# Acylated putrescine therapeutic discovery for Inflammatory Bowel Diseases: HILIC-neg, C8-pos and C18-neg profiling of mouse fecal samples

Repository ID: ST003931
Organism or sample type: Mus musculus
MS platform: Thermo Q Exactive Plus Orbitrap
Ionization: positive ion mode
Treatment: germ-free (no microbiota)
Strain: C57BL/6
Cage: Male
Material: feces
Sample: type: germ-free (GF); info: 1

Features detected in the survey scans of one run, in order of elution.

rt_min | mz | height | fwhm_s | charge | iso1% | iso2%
11.51 | 329.005 | 3.0e5 | 302 | - | - | -
11.51 | 458.348 | 2.2e5 | 49 | - | - | -
11.53 | 860.770 | 2.4e5 | 4 | 1 | 58 | -
11.53 | 379.336 | 1.9e5 | 3 | - | - | -
11.54 | 851.710 | 1.0e6 | 3 | 1 | 55 | 20
11.54 | 676.603 | 2.9e5 | 4 | 1 | 49 | -
11.54 | 696.665 | 4.6e5 | 3 | 1 | 54 | -
11.54 | 681.558 | 2.0e5 | 3 | - | - | -
11.55 | 884.771 | 5.8e5 | 4 | 1 | 67 | -
11.55 | 664.603 | 5.7e5 | 4 | 1 | 48 | -
11.56 | 669.558 | 4.1e5 | 3 | - | - | -
11.56 | 889.726 | 2.9e5 | 3 | 1 | 80 | 22
11.56 | 703.579 | 2.0e5 | 3 | 1 | 56 | -
11.57 | 801.694 | 4.4e5 | 4 | 1 | 53 | 17
11.59 | 279.159 | 4.0e5 | 284 | - | - | -
11.59 | 834.756 | 2.5e5 | 4 | 1 | 64 | 29
11.59 | 332.316 | 2.4e5 | 189 | - | - | -
11.59 | 786.747 | 2.0e5 | 5 | 1 | 75 | -
11.59 | 736.754 | 1.8e5 | 6 | 1 | 39 | -
11.61 | 855.745 | 3.6e5 | 2 | 1 | 44 | 23
11.61 | 914.792 | 3.2e5 | 3 | 1 | 57 | 36
11.61 | 230.248 | 2.4e5 | 215 | - | - | -
11.61 | 420.332 | 2.0e5 | 239 | - | - | -
11.61 | 939.696 | 2.7e5 | 3 | 1 | 75 | -
11.62 | 863.692 | 5.2e5 | 3 | 1 | 66 | 24
11.62 | 575.503 | 2.3e5 | 3 | 1 | 41 | -
11.62 | 896.705 | 2.2e5 | 4 | - | - | -
11.62 | 395.367 | 2.1e5 | 6 | - | - | -
11.63 | 885.673 | 7.3e5 | 5 | 1 | 82 | 41
11.63 | 397.383 | 2.2e5 | 4 | - | - | -
11.63 | 894.734 | 2.7e5 | 3 | 1 | 82 | -
11.64 | 722.681 | 2.2e5 | 4 | 1 | 56 | -
11.64 | 713.620 | 6.6e5 | 3 | 1 | 60 | 18
11.65 | 431.352 | 3.3e5 | 5 | 1 | 27 | -
11.65 | 825.676 | 1.0e6 | 4 | 1 | 56 | 19
11.65 | 690.619 | 8.1e5 | 5 | 1 | 48 | -
11.65 | 381.352 | 3.9e5 | 5 | 1 | 34 | -
11.65 | 846.650 | 2.3e5 | 3 | - | - | -
11.66 | 695.574 | 4.5e5 | 3 | 1 | 45 | -
11.66 | 683.574 | 4.1e5 | 3 | 1 | 44 | 13
11.66 | 856.717 | 2.7e5 | 3 | 1 | 57 | 23
11.66 | 658.650 | 2.3e5 | 3 | 1 | 42 | -
11.66 | 863.631 | 1.8e5 | 3 | 1 | 77 | -
11.66 | 980.278 | 5.3e5 | 3 | 1 | 94 | 88
11.66 | 823.759 | 2.1e5 | 5 | - | - | -
11.67 | 709.589 | 2.2e5 | 3 | 1 | 72 | -
11.67 | 834.827 | 2.3e5 | 4 | 1 | 60 | -
11.67 | 802.765 | 1.9e5 | 4 | 1 | 62 | -
11.68 | 704.634 | 6.3e5 | 4 | 1 | 46 | -
11.68 | 860.771 | 5.1e5 | 4 | 1 | 59 | -
11.68 | 822.755 | 4.2e5 | 5 | - | - | -
11.69 | 317.324 | 3.0e5 | 246 | - | - | -
11.69 | 939.813 | 2.1e5 | 3 | - | - | -
11.70 | 965.710 | 2.4e5 | 4 | 1 | 57 | -
11.70 | 881.759 | 2.4e5 | 3 | 1 | 75 | -
11.71 | 940.809 | 2.2e5 | 4 | 1 | 79 | -
11.72 | 383.367 | 2.7e5 | 3 | - | - | -
11.72 | 678.619 | 8.8e5 | 7 | 1 | 49 | 14
11.73 | 244.264 | 2.2e5 | 273 | - | - | -
11.74 | 810.755 | 8.9e5 | 5 | 1 | 49 | 20
11.74 | 851.781 | 5.9e5 | 4 | 1 | 20 | -
11.74 | 634.650 | 2.0e5 | 4 | 1 | 51 | -
11.76 | 815.710 | 2.6e5 | 6 | - | - | -
11.76 | 869.700 | 7.5e5 | 4 | 1 | 58 | -
11.76 | 258.279 | 2.5e5 | 197 | - | - | -
11.77 | 924.802 | 6.8e5 | 4 | 1 | 72 | 27
11.77 | 891.742 | 4.3e5 | 3 | 1 | 54 | 22
11.77 | 682.649 | 1.9e5 | 8 | - | - | -
11.77 | 929.757 | 3.7e5 | 3 | 1 | 73 | -
11.80 | 680.634 | 8.5e5 | 4 | 1 | 49 | -
11.80 | 687.548 | 3.3e5 | 3 | 1 | 57 | -
11.85 | 836.770 | 2.0e5 | 4 | 1 | 55 | -
11.87 | 718.650 | 3.5e5 | 3 | 1 | 46 | -
11.87 | 423.399 | 2.1e5 | 3 | 1 | 42 | -
11.87 | 723.605 | 1.9e5 | 3 | 1 | 62 | -
11.89 | 327.008 | 2.8e5 | 308 | - | - | -
11.89 | 838.786 | 2.0e5 | 4 | - | - | -
11.89 | 713.564 | 3.7e5 | 3 | 1 | 49 | -
11.89 | 829.726 | 6.9e5 | 3 | 1 | 55 | 15
11.89 | 397.383 | 6.1e5 | 4 | 1 | 30 | -
11.90 | 862.786 | 3.8e5 | 5 | - | - | -
11.90 | 675.607 | 2.3e5 | 5 | 1 | 61 | -
11.90 | 710.681 | 3.6e5 | 3 | 1 | 56 | 17
11.91 | 863.791 | 2.5e5 | 4 | - | - | -
11.92 | 862.857 | 3.5e5 | 4 | 1 | 60 | 23
11.92 | 904.815 | 3.5e5 | 4 | - | - | -
11.93 | 922.734 | 1.1e6 | 5 | - | - | -
11.95 | 923.735 | 4.3e5 | 5 | - | - | -
11.95 | 720.666 | 8.0e5 | 4 | 1 | 49 | 18
11.96 | 727.580 | 2.2e5 | 5 | 1 | 53 | -
11.97 | 864.802 | 4.6e5 | 4 | - | - | -
11.99 | 865.805 | 2.6e5 | 5 | 1 | 40 | -
11.99 | 852.794 | 8.1e5 | 6 | - | - | -
11.99 | 831.723 | 2.3e5 | 4 | 1 | 62 | 30
11.99 | 871.716 | 2.3e5 | 4 | 1 | 51 | 29
12.00 | 701.563 | 3.8e5 | 5 | 1 | 56 | -
12.00 | 940.833 | 2.3e5 | 4 | 1 | 69 | -
12.00 | 848.746 | 2.0e5 | 4 | 1 | 67 | -
12.00 | 893.757 | 2.0e5 | 4 | 1 | 87 | -
12.01 | 857.749 | 3.1e5 | 6 | - | - | -
